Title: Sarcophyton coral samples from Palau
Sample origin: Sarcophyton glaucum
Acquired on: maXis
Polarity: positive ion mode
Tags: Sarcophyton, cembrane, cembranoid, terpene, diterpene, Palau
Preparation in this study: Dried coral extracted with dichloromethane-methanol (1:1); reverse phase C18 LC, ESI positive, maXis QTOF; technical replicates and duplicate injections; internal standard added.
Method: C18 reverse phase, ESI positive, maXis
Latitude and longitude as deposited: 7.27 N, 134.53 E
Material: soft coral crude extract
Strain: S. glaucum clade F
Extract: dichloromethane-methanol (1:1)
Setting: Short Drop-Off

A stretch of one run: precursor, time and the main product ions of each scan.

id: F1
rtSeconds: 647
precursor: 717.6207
mz: [108.0166,334.3025,349.1884,350.1923,352.3110,353.3138,369.3441,398.3014,416.3122,417.3157,428.3638,715.5566]
rel: [22.7,4.6,29.1,6.7,100.0,25.5,4.9,4.0,79.7,24.9,6.7,8.2]

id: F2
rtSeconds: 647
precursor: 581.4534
mz: [135.0883,159.0937,161.1071,266.2698,267.2726,308.2821,309.2847,323.1870,324.1876,325.2020,326.2040,326.2919,327.2185,328.2228,564.5298,566.5428,579.4340,581.4536]
rel: [3.5,3.3,3.4,29.3,7.5,18.6,6.3,10.4,3.2,12.1,3.7,9.0,27.2,4.9,3.2,3.0,12.4,100.0]

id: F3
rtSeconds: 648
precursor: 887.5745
mz: [531.2371,532.2407,549.2470,559.2324,591.2593,592.2628,593.2657,608.2621,609.2697,610.2732,869.5629,870.5654,885.5591,887.5734]
rel: [11.2,4.2,8.2,8.5,100.0,42.3,8.2,15.1,48.3,19.1,11.5,7.5,5.4,26.1]

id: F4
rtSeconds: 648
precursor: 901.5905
mz: [531.2364,559.2328,563.2629,564.2670,591.2592,592.2626,593.2657,622.2811,623.2855,624.2889,869.5630,870.5651,901.5896]
rel: [9.8,9.6,11.9,4.7,100.0,38.1,7.9,8.6,30.8,13.5,15.8,12.5,31.4]

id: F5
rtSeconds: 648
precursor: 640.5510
mz: [84.9945,95.0532,144.0763,177.1427,193.1384,195.1529,267.2541,285.2651,295.1781,296.1768,297.1925,298.1967,355.2153,383.2449,385.2256,637.4824,638.5339,640.5490]
rel: [20.8,3.7,4.3,5.4,8.0,3.5,4.0,5.0,12.6,3.7,18.5,3.4,3.3,5.5,4.5,6.3,54.0,100.0]

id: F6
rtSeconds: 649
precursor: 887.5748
mz: [531.2368,532.2404,549.2474,559.2327,591.2598,592.2625,593.2651,608.2632,609.2704,610.2736,869.5644,870.5668,887.5740]
rel: [12.5,4.7,8.7,8.7,100.0,40.6,8.3,13.4,47.5,18.7,9.7,6.6,22.9]

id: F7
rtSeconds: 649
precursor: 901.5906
mz: [531.2372,532.2407,559.2314,563.2654,564.2680,591.2595,592.2620,593.2657,622.2796,623.2852,624.2893,869.5632,870.5656,901.5912]
rel: [10.7,4.9,9.1,12.4,5.2,100.0,39.9,9.6,8.2,30.9,12.2,17.6,10.8,32.4]

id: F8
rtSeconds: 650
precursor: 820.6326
mz: [184.0542,759.5410,817.6193,817.6920,818.6080,820.6331]
rel: [0.8,0.7,0.6,0.6,1.1,100.0]

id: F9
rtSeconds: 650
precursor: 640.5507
mz: [81.0345,84.9945,95.0532,109.0699,144.0768,151.1201,177.1407,193.1356,195.1539,267.2514,285.2652,295.1777,297.1939,298.1987,355.2152,637.5200,638.5368,640.5507]
rel: [2.9,15.4,2.8,4.8,5.0,2.7,5.7,5.3,6.6,4.2,4.1,14.1,21.3,3.8,2.9,3.5,43.8,100.0]

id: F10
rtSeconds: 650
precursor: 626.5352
mz: [84.9945,144.0752,209.1711,239.2218,257.2291,283.1799,311.2101,341.2013,369.2300,370.2827,565.4581,623.0396,623.4664,623.5128,624.0322,624.4828,624.5240,626.5363]
rel: [13.5,4.2,3.3,3.4,3.9,3.3,12.0,3.6,11.6,3.3,6.4,8.8,7.4,5.5,3.6,7.7,8.8,100.0]

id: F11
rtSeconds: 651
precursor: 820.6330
mz: [146.9554,168.0802,184.0497,383.3540,586.5143,613.5576,614.5593,635.5371,753.5417,759.5333,760.5269,761.5554,816.7067,817.6401,817.7013,818.6113,818.6947,820.6325]
rel: [0.9,0.6,1.4,0.8,0.5,0.7,0.6,1.6,1.4,3.4,0.8,0.8,0.9,2.8,1.3,3.7,1.9,100.0]

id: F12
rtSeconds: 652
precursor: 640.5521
mz: [84.9945,97.0692,109.0698,144.0748,177.1414,193.1370,195.1544,285.2665,295.1773,296.1835,297.1925,298.1942,355.2130,385.2253,637.4819,637.5190,638.5364,640.5503]
rel: [20.8,3.0,3.3,4.6,3.3,7.2,4.3,5.9,13.5,3.6,22.1,3.0,5.8,3.9,6.7,4.0,45.7,100.0]

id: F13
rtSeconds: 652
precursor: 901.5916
mz: [531.2357,559.2297,565.2438,591.2626,592.2617,607.2612,608.2632,609.2755,623.2873,624.2802,625.2649,626.2698,869.5625,897.6650,898.6713,899.6602,899.7312,901.5947]
rel: [15.5,17.0,18.1,100.0,43.6,27.1,18.6,12.5,32.5,13.8,47.9,15.4,13.6,13.6,17.9,28.9,14.1,35.0]

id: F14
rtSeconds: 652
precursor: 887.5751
mz: [531.2372,532.2408,549.2477,559.2327,591.2598,592.2631,593.2658,608.2628,609.2702,610.2742,869.5635,870.5663,887.5751]
rel: [13.2,4.2,8.4,9.4,100.0,41.8,8.3,13.4,47.6,19.0,10.0,6.9,24.6]

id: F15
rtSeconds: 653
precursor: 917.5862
mz: [551.2635,552.2698,553.2762,579.2608,607.2566,638.2739,639.2803,640.2846,641.2741,830.5751,831.5829,917.5873]
rel: [100.0,50.9,11.5,5.2,6.5,6.0,40.0,20.5,6.0,9.5,6.5,47.2]

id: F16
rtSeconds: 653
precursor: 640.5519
mz: [84.9939,95.0542,175.1236,177.1413,195.1529,267.2498,285.2662,295.1754,297.1918,298.1982,322.2971,325.2250,355.2101,385.2250,579.4643,637.4860,638.5359,640.5511]
rel: [17.2,2.8,4.1,4.9,3.7,3.7,2.7,11.3,16.7,3.5,3.8,2.9,7.8,8.7,3.1,9.3,47.4,100.0]

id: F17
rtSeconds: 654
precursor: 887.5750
mz: [531.2370,532.2404,549.2474,559.2328,591.2600,592.2634,593.2652,608.2631,609.2702,610.2736,869.5634,870.5667,887.5743]
rel: [12.2,5.0,8.3,9.5,100.0,40.9,8.4,14.3,46.8,17.0,9.9,6.7,21.2]

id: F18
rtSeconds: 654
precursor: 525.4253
mz: [93.0373,95.0554,107.0539,119.0553,135.0903,145.0748,159.0990,161.1091,175.1228,185.1077,243.1579,268.1923,269.1717,269.2169,522.5946,523.4066,523.5972,525.4247]
rel: [1.9,1.6,3.5,2.0,2.1,1.5,1.4,1.8,1.9,2.5,1.3,1.7,7.7,3.0,9.4,3.3,7.3,100.0]

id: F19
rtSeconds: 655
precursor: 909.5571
mz: [537.2239,538.2290,555.2350,556.2369,581.2162,582.2218,587.2650,588.2619,613.2419,614.2460,631.2538,632.2568,633.2589,909.5567]
rel: [24.2,6.1,19.2,8.2,12.9,5.2,10.4,5.2,15.2,7.9,100.0,40.5,10.1,91.0]

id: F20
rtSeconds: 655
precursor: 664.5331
mz: [136.0458,206.1318,344.2820,345.2874,346.2969,408.2832,409.2862,410.2826,600.5324,601.5352,602.5410,664.5313]
rel: [1.5,1.6,11.9,4.7,2.6,32.4,7.8,1.5,29.6,11.5,1.8,100.0]

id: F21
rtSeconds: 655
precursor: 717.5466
mz: [237.0668,349.1886,350.1920,352.3139,369.3415,428.3744,433.2669,714.5444,715.5566,717.5466]
rel: [9.5,83.7,21.4,4.7,5.4,5.2,3.8,5.6,9.9,100.0]

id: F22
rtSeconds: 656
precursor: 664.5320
mz: [136.0459,206.1320,344.2821,345.2863,346.2961,408.2834,409.2874,410.2820,600.5330,601.5370,602.5399,664.5320]
rel: [2.5,1.6,15.2,3.1,2.7,36.8,8.7,1.8,33.3,14.2,2.6,100.0]

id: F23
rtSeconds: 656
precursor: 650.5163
mz: [113.0297,330.2656,331.2677,332.2791,394.2674,395.2713,586.5155,587.5200,588.5259,635.4919,648.5097,650.5163]
rel: [2.2,10.5,2.8,4.2,28.0,5.5,38.8,14.1,3.9,1.6,2.5,100.0]

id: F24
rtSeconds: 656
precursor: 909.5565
mz: [537.2254,538.2278,555.2354,556.2421,581.2138,582.2191,587.2625,613.2441,614.2407,631.2535,632.2552,633.2570,909.5579]
rel: [22.4,10.1,19.3,7.9,14.9,6.4,13.1,22.5,6.7,100.0,42.1,8.5,77.1]

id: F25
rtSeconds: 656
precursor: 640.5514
mz: [84.9945,95.0534,108.0171,144.0761,177.1384,193.1378,195.1527,295.1803,297.1938,298.1955,322.3005,323.2107,323.3021,353.2015,386.3001,637.5121,638.5372,640.5500]
rel: [18.8,4.1,3.9,7.0,4.1,4.7,4.2,6.3,25.3,6.0,33.4,3.4,7.8,2.9,6.0,12.7,52.6,100.0]

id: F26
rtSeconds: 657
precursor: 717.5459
mz: [104.0757,184.0512,237.0688,349.1876,350.1873,352.3144,369.3427,416.3081,428.3643,714.5331,715.5669,717.5472]
rel: [8.3,4.2,19.0,100.0,12.6,6.5,9.7,6.0,7.8,6.2,20.0,93.2]

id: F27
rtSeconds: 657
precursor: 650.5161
mz: [113.0294,246.2029,330.2647,331.2689,332.2803,348.2777,394.2663,395.2693,396.2691,586.5155,587.5200,588.5236,647.5212,650.5158]
rel: [3.2,2.1,13.9,2.5,4.6,1.7,27.8,8.1,2.4,39.1,15.5,2.9,1.8,100.0]

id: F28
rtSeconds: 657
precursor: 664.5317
mz: [136.0474,206.1311,279.1057,344.2816,345.2838,358.2966,408.2840,409.2873,410.2844,422.3010,495.2581,600.5312,601.5361,602.5378,603.4605,661.4821,662.4943,664.5319]
rel: [2.1,3.3,3.7,13.6,3.0,2.1,33.8,7.6,2.2,4.5,1.7,31.7,11.5,2.6,1.8,2.2,2.5,100.0]

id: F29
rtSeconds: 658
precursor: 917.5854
mz: [503.2420,521.2498,552.2709,565.2420,579.2592,580.2635,606.2468,607.2537,608.2558,638.2755,639.2813,640.2836,641.2903,799.5571,885.5591,886.5607,887.5650,917.5854]
rel: [7.4,5.4,10.9,10.1,36.5,18.5,8.9,27.2,9.8,4.7,71.0,29.8,5.2,8.6,45.0,26.8,7.8,100.0]

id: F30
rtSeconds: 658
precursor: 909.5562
mz: [537.2241,538.2288,555.2343,556.2406,581.2157,582.2155,587.2655,588.2612,613.2413,614.2443,631.2524,632.2567,633.2587,907.6447,909.5563]
rel: [25.6,9.3,24.7,9.6,12.5,4.8,15.0,8.2,15.3,10.1,100.0,38.2,11.3,5.2,88.5]

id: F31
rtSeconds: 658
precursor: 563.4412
mz: [95.0157,107.0528,119.0544,133.0731,145.0753,159.0919,175.1232,189.1438,211.1285,282.2629,307.1904,308.1921,309.2062,560.4759,560.5229,561.4016,561.4473,563.4407]
rel: [7.0,2.7,2.2,4.2,3.8,2.3,2.7,2.2,2.2,2.3,30.1,6.8,3.8,4.0,5.4,4.7,8.5,100.0]

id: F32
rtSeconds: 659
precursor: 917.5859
mz: [503.2402,521.2526,552.2692,565.2443,566.2454,579.2597,580.2628,606.2477,607.2545,608.2576,639.2824,640.2851,641.2882,799.5546,885.5588,886.5602,887.5657,917.5852]
rel: [9.2,8.1,14.2,15.8,6.4,43.2,20.7,8.9,32.2,12.2,77.1,31.9,6.7,8.3,47.7,28.3,8.9,100.0]

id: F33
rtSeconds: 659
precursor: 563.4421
mz: [93.0361,95.0168,107.0546,119.0550,121.0730,157.0760,169.0778,173.1093,279.2212,285.2063,307.1911,308.1940,309.2030,560.4801,560.5220,561.3957,561.4604,563.4420]
rel: [1.7,20.6,2.5,3.0,2.6,2.2,1.6,1.6,2.1,1.6,37.1,8.6,3.7,2.8,2.8,3.3,2.7,100.0]

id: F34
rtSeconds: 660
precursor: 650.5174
mz: [84.9952,330.2661,331.2642,332.2771,348.2795,371.2073,394.2657,395.2802,396.2690,586.5168,587.5239,588.5208,647.4349,647.5068,647.5593,648.5036,648.5660,650.5203]
rel: [5.8,10.8,4.5,6.5,5.4,33.6,29.7,7.9,5.8,42.2,14.8,5.4,4.9,8.4,6.5,7.4,4.4,100.0]

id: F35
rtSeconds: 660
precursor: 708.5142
mz: [439.1959,440.1988,495.2628,496.2657,497.2679,551.3272,552.3308,553.3327,607.3917,608.3943,609.3994,639.4961,663.4549,664.4573,665.4608,708.5165]
rel: [16.8,4.3,86.7,28.5,4.1,100.0,39.0,7.2,98.3,45.3,8.0,5.3,85.3,43.3,9.5,6.0]

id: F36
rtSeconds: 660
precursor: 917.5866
mz: [503.2410,521.2521,552.2722,565.2441,566.2453,579.2603,580.2652,606.2474,607.2548,608.2600,639.2824,640.2845,641.2892,799.5587,858.5723,885.5585,886.5629,917.5859]
rel: [10.6,8.3,16.1,17.2,8.0,50.7,26.5,9.3,31.1,10.9,79.7,35.4,7.1,9.6,6.2,37.9,22.7,100.0]

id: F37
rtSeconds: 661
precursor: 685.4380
mz: [682.6021,685.4378]
rel: [0.7,100.0]

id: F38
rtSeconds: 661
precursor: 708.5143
mz: [439.1971,440.1994,495.2629,496.2666,497.2728,551.3268,552.3305,553.3334,607.3910,608.3954,609.3970,663.4557,664.4584,665.4642]
rel: [15.4,4.3,81.4,26.6,5.8,100.0,35.9,5.5,93.2,41.7,7.9,75.7,38.0,8.0]

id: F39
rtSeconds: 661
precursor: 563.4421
mz: [95.0173,105.0395,107.0552,119.0565,131.0578,133.0730,145.0769,147.0927,159.0929,173.1091,199.1263,307.1913,308.1951,560.5184,561.3986,561.4426,561.5286,563.4421]
rel: [6.7,1.9,4.2,2.0,2.2,4.5,3.5,2.8,3.6,2.0,2.8,22.8,6.3,2.7,2.6,1.7,2.7,100.0]

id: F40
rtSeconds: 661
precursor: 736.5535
mz: [74.0605,358.2998,374.2954,416.3083,417.3109,418.3173,480.3079,481.3100,482.3076,614.5491,615.5543,630.5450,672.5565,673.5576,674.5603,736.5557]
rel: [7.5,1.5,1.4,16.0,4.7,2.0,23.9,7.7,2.0,4.5,1.7,1.6,28.8,11.8,2.7,100.0]

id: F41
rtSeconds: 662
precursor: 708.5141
mz: [439.1977,440.2019,495.2625,496.2658,497.2707,551.3265,552.3299,553.3346,607.3912,608.3949,609.3959,663.4550,664.4585,665.4623,708.5126]
rel: [16.8,4.2,94.6,28.7,4.9,100.0,36.6,7.3,99.2,43.3,8.4,77.0,33.1,8.0,4.3]

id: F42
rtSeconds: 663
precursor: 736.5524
mz: [74.0606,358.2979,416.3063,417.3103,418.3208,480.3074,481.3104,482.3116,614.5498,615.5558,630.5472,672.5558,673.5593,674.5605,736.5541]
rel: [6.3,1.5,15.5,3.9,3.3,26.0,7.5,2.2,2.9,1.5,2.3,32.2,12.5,2.6,100.0]

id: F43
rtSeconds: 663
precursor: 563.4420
mz: [105.0394,107.0546,119.0555,131.0568,133.0746,143.0583,145.0737,147.0897,157.0786,159.0934,161.0717,173.1083,199.1264,307.1897,561.3917,561.4473,561.5453,563.4414]
rel: [3.0,3.3,3.2,2.6,3.2,1.6,3.3,2.2,3.3,6.4,2.0,1.8,2.2,10.5,1.8,1.9,2.2,100.0]

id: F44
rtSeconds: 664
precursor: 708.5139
mz: [439.1978,440.2015,495.2622,496.2659,497.2669,551.3270,552.3296,553.3336,607.3898,608.3931,609.3992,663.4556,664.4561,665.4588]
rel: [12.8,4.6,87.7,29.0,5.6,100.0,35.4,5.7,88.3,45.6,4.6,80.3,42.2,6.8]

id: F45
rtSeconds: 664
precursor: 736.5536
mz: [74.0617,358.2994,374.2903,416.3058,417.3133,418.3194,454.2887,480.3067,481.3108,482.3101,614.5497,615.5499,630.5484,669.5431,672.5543,673.5593,674.5638,736.5552]
rel: [1.4,2.8,1.4,15.9,4.6,2.3,1.3,26.1,8.7,2.3,3.4,1.4,2.2,1.9,30.0,14.7,4.4,100.0]

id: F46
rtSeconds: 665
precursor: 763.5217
mz: [97.0432,101.0387,102.0425,102.0961,108.0166,128.1141,196.0723,334.2982,335.3008,383.3566,394.3256,395.3308,440.3188,458.3257,459.3242,760.6481,761.5945,761.6484]
rel: [7.9,100.0,9.6,25.6,9.6,8.8,18.1,9.3,8.6,9.5,12.1,7.9,7.8,12.2,10.3,47.1,18.2,31.9]

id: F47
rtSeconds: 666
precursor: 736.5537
mz: [369.3395,416.3069,417.3128,418.3201,454.2910,479.3377,480.3057,481.3145,482.3240,614.5501,630.5461,669.5445,670.5455,672.5558,673.5646,674.5617,734.5684,736.5556]
rel: [1.9,17.8,6.6,3.4,5.7,2.7,26.4,9.7,2.8,2.6,2.8,5.2,2.1,23.9,10.6,2.1,2.5,100.0]

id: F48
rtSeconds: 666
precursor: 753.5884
mz: [97.0701,104.0769,361.2628,362.2664,392.2863,431.2508,432.2531,469.3112,470.3132,495.3412,497.3419,498.3426,621.5337,622.5422,750.6100,750.6603,751.5863,753.5877]
rel: [1.2,1.5,6.2,2.2,3.0,4.1,1.5,12.6,2.1,1.3,20.4,6.9,1.4,2.4,1.1,1.2,2.2,100.0]

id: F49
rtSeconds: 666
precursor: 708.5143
mz: [438.2955,439.1975,451.3090,495.2644,496.2659,551.3265,552.3253,553.3333,607.3913,608.3909,609.3950,639.4948,644.5579,645.5594,663.4539,664.4570,665.4707,705.5307]
rel: [13.4,14.3,5.3,100.0,20.6,89.1,34.9,11.3,86.6,38.8,11.1,22.9,7.5,5.7,65.0,30.0,5.1,6.0]

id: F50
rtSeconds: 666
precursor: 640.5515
mz: [84.9938,95.0530,99.0111,144.0753,151.1219,165.1397,195.1535,267.2539,285.2659,295.1762,297.1925,298.1987,310.3005,356.3441,593.5963,637.4761,638.5341,640.5521]
rel: [15.9,2.6,3.3,5.7,3.6,2.5,8.1,4.2,5.4,11.1,20.5,5.0,4.6,4.3,2.9,4.4,38.7,100.0]

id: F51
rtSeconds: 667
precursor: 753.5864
mz: [104.0743,121.0693,203.1591,361.2638,362.2707,392.2819,431.2496,432.2525,469.3070,470.3097,497.3407,498.3443,611.5464,623.5452,687.4814,750.5953,751.5756,753.5861]
rel: [2.7,2.9,2.0,17.1,2.1,3.4,26.8,6.1,19.4,2.2,21.4,5.4,3.0,1.6,1.7,3.2,3.2,100.0]

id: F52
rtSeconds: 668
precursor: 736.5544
mz: [156.0737,161.1086,358.3018,369.3399,416.3052,417.3061,429.3703,480.3062,481.3126,614.5514,630.5536,669.5394,672.5541,673.5637,674.5603,733.5815,734.5883,736.5535]
rel: [4.7,4.0,3.9,7.4,18.6,4.8,4.1,33.4,9.4,9.9,3.6,5.7,29.9,9.6,3.7,4.8,4.9,100.0]

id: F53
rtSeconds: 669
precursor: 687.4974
mz: [431.2492,432.2523,433.2530,685.4368]
rel: [100.0,33.3,5.2,35.0]

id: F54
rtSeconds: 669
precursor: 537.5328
mz: [281.2803,282.2648,283.2677,299.2922]
rel: [16.6,100.0,22.2,16.4]

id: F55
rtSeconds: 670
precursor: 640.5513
mz: [84.9945,97.0686,123.0873,144.0754,177.1402,195.1518,267.2533,295.1758,297.1927,298.1956,310.2958,353.1980,381.1945,593.5997,637.4782,638.4460,638.5345,640.5509]
rel: [16.6,3.3,2.8,3.2,4.1,4.9,2.8,9.6,25.4,3.5,2.7,3.3,3.2,2.7,3.9,2.8,42.9,100.0]

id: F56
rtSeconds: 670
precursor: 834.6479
mz: [496.3214,831.6121,834.6484]
rel: [0.5,0.6,100.0]

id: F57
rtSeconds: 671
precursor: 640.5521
mz: [84.9949,95.0537,144.0749,177.1406,193.1380,195.1518,267.2532,285.2642,295.1778,296.1797,297.1923,298.1976,310.2937,353.1951,637.4806,637.5148,638.5351,640.5514]
rel: [16.5,3.3,4.3,7.0,4.8,7.1,3.5,4.5,11.2,3.7,24.8,5.4,3.3,2.5,3.1,3.1,46.4,100.0]

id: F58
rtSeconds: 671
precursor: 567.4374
mz: [107.0538,119.0563,133.0715,173.1082,279.2155,282.2642,309.2071,310.2086,310.2970,311.1859,312.1883,507.4115,508.4172,564.4440,564.6191,565.4557,567.4377]
rel: [1.6,1.6,1.8,1.8,1.7,1.6,4.0,1.9,1.8,18.1,4.3,8.7,2.8,5.9,3.5,37.6,100.0]

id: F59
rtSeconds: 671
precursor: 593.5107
mz: [121.0740,210.0881,224.1095,277.0909,309.3142,310.2973,311.3038,326.2917,327.3290,337.2607,338.2619,356.3781,590.4930,590.5529,591.4183,591.4903,591.5785,593.5101]
rel: [3.3,7.6,3.5,2.9,7.5,32.0,12.3,3.2,5.3,46.5,7.3,3.1,3.7,4.4,5.3,12.8,3.4,100.0]

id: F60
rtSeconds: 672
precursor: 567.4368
mz: [109.0712,309.2050,310.2953,311.1860,312.1875,507.4094,564.4443,564.6135,565.4579,567.4369]
rel: [4.4,8.4,4.2,18.4,4.9,5.4,6.2,5.3,98.8,100.0]
